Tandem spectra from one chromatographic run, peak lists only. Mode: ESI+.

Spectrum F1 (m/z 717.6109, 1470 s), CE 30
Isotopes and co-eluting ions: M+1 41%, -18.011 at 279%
62.036 15
66.898 11
82.022 12
98.870 11
105.070 17
119.054 13
211.947 100
302.796 26
368.658 13
381.385 15
384.325 44
386.342 15
401.354 14
417.354 14
662.479 14

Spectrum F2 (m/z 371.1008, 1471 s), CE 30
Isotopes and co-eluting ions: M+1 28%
73.047 33
91.058 90
104.144 26
113.961 28
126.137 29
129.055 30
131.950 24
159.885 31
190.103 28
211.922 39
211.941 62
285.009 100
302.797 38

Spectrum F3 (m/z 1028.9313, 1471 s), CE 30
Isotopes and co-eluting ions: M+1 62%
83.010 5
131.086 8
223.877 5
237.906 5
284.059 5
302.779 12
302.800 13
351.887 5
355.299 11
384.325 100
384.349 5
401.352 35
439.122 5
596.819 5
703.958 8
916.664 6
945.748 6

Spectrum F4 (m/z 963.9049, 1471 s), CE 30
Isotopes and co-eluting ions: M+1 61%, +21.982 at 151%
100.112 18
106.901 7
142.982 7
150.035 7
213.188 8
213.200 31
237.299 7
364.357 22
381.383 100
394.814 7
463.272 7
491.813 7
553.917 7
583.995 10
645.629 59
771.165 7
828.700 9
902.473 9

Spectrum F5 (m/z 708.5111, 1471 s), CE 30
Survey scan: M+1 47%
62.055 49
69.933 30
121.880 31
129.983 31
146.136 29
164.118 39
302.794 85
355.238 31
396.038 31
495.264 100
521.515 32
551.327 95
593.489 33
597.469 32
673.466 37

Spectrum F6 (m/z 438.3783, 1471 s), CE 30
53.029 34
89.060 69
133.086 100
211.238 28
302.794 45
337.824 26
364.438 32

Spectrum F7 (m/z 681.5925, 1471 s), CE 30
100.112 27
105.070 3
302.782 3
302.802 2
364.357 23
381.383 100
384.326 2
400.321 2
645.628 30

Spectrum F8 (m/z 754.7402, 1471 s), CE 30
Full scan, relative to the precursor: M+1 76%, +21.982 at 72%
67.957 23
74.097 52
123.074 22
131.142 24
150.024 20
177.970 21
263.951 26
302.794 100
315.872 24
381.383 27
611.259 25
702.562 44

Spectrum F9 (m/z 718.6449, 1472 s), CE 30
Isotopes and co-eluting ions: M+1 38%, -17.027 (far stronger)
81.102 13
96.962 12
179.923 13
214.135 42
302.793 20
384.325 100
385.329 16
401.351 24
616.195 14
715.476 14

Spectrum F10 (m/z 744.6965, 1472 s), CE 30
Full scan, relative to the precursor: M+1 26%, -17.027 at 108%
87.948 9
211.027 100
252.920 9
302.797 19
329.241 11
331.348 11
384.324 27
386.340 19
511.664 12
548.306 9
571.641 10
579.199 10
679.563 10
680.551 10

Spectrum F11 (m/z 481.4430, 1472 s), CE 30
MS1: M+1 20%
59.069 18
75.027 19
95.855 20
106.110 19
174.066 20
202.092 20
211.000 23
211.018 100
211.035 24
258.266 20
302.797 24
481.442 28

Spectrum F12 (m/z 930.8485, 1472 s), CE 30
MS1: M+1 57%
77.074 14
88.086 15
91.972 17
92.862 15
108.970 17
118.085 14
174.161 16
192.789 15
302.793 100
544.384 16
705.276 33
730.102 17

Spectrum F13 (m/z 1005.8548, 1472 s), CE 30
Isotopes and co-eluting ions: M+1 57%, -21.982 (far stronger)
75.912 17
97.855 20
215.155 36
215.167 31
221.083 18
490.089 19
705.587 62
774.823 20
806.653 22
875.419 19
1005.856 100

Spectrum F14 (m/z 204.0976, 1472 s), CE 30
72.045 11
77.000 6
90.055 13
109.065 8
123.081 12
127.076 9
137.059 13
141.091 10
144.065 10
145.049 14
163.083 8
169.086 9
187.096 20
204.097 100

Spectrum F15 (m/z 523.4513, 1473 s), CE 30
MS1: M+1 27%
54.892 26
57.977 21
210.790 100
210.808 35
255.939 22
302.792 35

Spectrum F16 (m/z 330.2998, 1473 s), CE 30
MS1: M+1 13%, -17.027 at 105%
91.054 40
94.061 42
118.015 32
149.023 44
156.079 34
302.785 100
302.804 54

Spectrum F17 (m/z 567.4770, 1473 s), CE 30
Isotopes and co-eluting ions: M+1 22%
188.236 30
212.987 100
213.000 65
216.864 26
302.785 44
473.373 31
567.481 48

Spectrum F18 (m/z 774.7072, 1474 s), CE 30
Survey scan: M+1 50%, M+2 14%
60.068 3
68.947 3
74.097 100
159.867 3
179.809 3
265.143 3
289.107 3
302.789 3
384.325 23
401.352 7
412.356 3

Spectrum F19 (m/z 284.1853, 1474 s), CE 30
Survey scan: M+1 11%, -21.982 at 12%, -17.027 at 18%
214.798 100
214.809 81

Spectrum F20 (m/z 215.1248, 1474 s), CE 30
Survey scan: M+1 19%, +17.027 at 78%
75.987 6
95.893 7
109.101 17
137.060 9
145.841 7
155.070 17
155.106 19
169.086 8
173.117 12
200.080 7
215.125 100

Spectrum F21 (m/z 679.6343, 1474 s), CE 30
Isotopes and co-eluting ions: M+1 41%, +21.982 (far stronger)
76.909 39
96.973 36
100.112 36
127.915 31
158.087 36
233.077 42
302.794 69
362.783 33
381.383 100
397.378 79

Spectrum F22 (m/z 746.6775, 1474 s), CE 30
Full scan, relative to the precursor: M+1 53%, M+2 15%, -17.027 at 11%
89.060 4
105.070 4
131.085 4
133.086 3
145.101 2
302.796 9
355.298 9
367.298 5
384.325 100
384.354 3
385.328 5
401.352 29
402.355 4
665.597 2
703.344 2
703.410 2

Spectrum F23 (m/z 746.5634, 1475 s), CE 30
89.060 5
105.070 5
117.070 2
122.096 2
131.085 4
145.101 3
184.962 2
355.299 10
367.300 5
384.325 100
384.353 4
385.328 7
401.352 37
402.356 2
551.515 2
577.455 2

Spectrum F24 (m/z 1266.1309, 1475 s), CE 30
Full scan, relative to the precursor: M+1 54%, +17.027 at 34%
137.971 13
240.833 10
334.237 12
355.299 14
367.679 13
379.047 13
384.325 100
401.352 28
477.951 14
953.414 14

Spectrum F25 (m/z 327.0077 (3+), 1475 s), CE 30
85.056 13
89.060 21
98.984 100
104.504 13
125.672 12
134.840 13
174.992 32
212.474 30
214.610 36
214.620 17
263.166 16
302.789 19
334.651 13
357.364 13
375.814 13
409.726 16
409.755 16
446.692 14
604.944 19
695.249 17
867.089 18

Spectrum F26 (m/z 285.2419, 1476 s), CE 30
55.062 43
95.086 48
97.052 38
213.127 64
213.142 75
243.083 100
243.194 69

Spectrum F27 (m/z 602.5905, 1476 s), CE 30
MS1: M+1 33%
85.112 88
96.046 77
275.717 100
302.798 100
485.389 80
580.418 80

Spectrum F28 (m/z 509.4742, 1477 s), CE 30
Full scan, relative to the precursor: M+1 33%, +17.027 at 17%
93.037 37
103.854 20
140.944 21
281.853 19
287.725 25
302.790 100
315.270 20
335.184 19
422.499 26
442.393 26
501.375 24
509.475 33

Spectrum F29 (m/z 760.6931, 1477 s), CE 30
60.081 30
62.004 35
184.073 100
188.904 26
384.325 54
385.329 38
479.798 28
500.372 27

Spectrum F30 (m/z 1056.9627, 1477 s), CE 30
74.097 100
141.913 16
246.219 16
285.028 17
302.784 31
302.803 35
323.053 21
347.958 18
349.240 16
384.325 66
401.350 24
501.438 18
586.557 17
701.624 20
771.384 20

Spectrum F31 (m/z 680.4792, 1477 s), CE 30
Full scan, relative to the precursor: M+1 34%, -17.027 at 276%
79.930 30
105.092 29
189.240 29
214.928 100
295.176 28
373.772 28
395.366 27
495.265 62
551.328 50

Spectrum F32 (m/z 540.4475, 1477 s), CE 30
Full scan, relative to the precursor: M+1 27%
89.060 100
133.086 71
229.200 29
302.779 30
302.798 48
355.115 31
400.425 29
405.953 38
412.799 37
482.247 31

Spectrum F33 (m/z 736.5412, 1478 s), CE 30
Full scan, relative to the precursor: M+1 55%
59.948 10
62.000 12
74.097 100
82.102 10
302.795 14
319.380 12
684.288 12
727.306 16

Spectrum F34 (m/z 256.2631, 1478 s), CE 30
89.060 8
144.138 28
163.068 8
163.075 44
256.263 100

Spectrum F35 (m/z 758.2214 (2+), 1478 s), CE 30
125.902 26
138.658 25
141.406 25
150.071 25
159.490 26
167.466 26
184.073 94
194.981 25
239.094 37
266.929 26
275.018 30
287.679 29
299.061 100
302.784 72
359.028 43
360.044 27
384.326 53
386.341 55
701.278 36
990.779 31

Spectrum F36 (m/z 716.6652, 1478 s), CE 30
58.007 29
77.111 29
89.060 76
105.070 32
133.086 41
205.841 36
208.238 33
208.973 33
260.732 33
302.790 100
307.795 46
362.027 35
384.325 55
386.341 66
703.315 34

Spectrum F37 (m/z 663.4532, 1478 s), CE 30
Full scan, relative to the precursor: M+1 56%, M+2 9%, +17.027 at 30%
100.112 37
102.908 6
302.791 10
364.356 30
371.364 6
381.383 100
412.122 6
439.202 10
495.264 45
551.329 7
645.626 9

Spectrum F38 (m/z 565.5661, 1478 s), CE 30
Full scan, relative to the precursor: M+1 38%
60.012 20
62.095 31
66.960 19
93.037 24
93.934 19
138.147 19
156.014 19
177.869 21
200.165 21
270.221 18
282.279 100
302.779 38
302.798 56
310.310 81
475.231 26
529.282 23
563.243 24

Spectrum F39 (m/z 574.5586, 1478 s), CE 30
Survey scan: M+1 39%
52.029 39
87.926 46
146.992 39
160.971 48
184.077 41
230.765 42
302.792 100
318.349 43
354.832 45

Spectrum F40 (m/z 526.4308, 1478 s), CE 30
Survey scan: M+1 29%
89.060 100
97.092 24
133.086 89
165.144 25
302.785 98

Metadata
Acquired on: Thermo Q Exactive HF-X Orbitrap
Method: data-dependent MS2, positive mode
Run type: pooled QC
This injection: chromatography: Reversed phase; Thermo Accucore C30 (150 x 2.1mm,2.6um); material: Hep3B Cells
Data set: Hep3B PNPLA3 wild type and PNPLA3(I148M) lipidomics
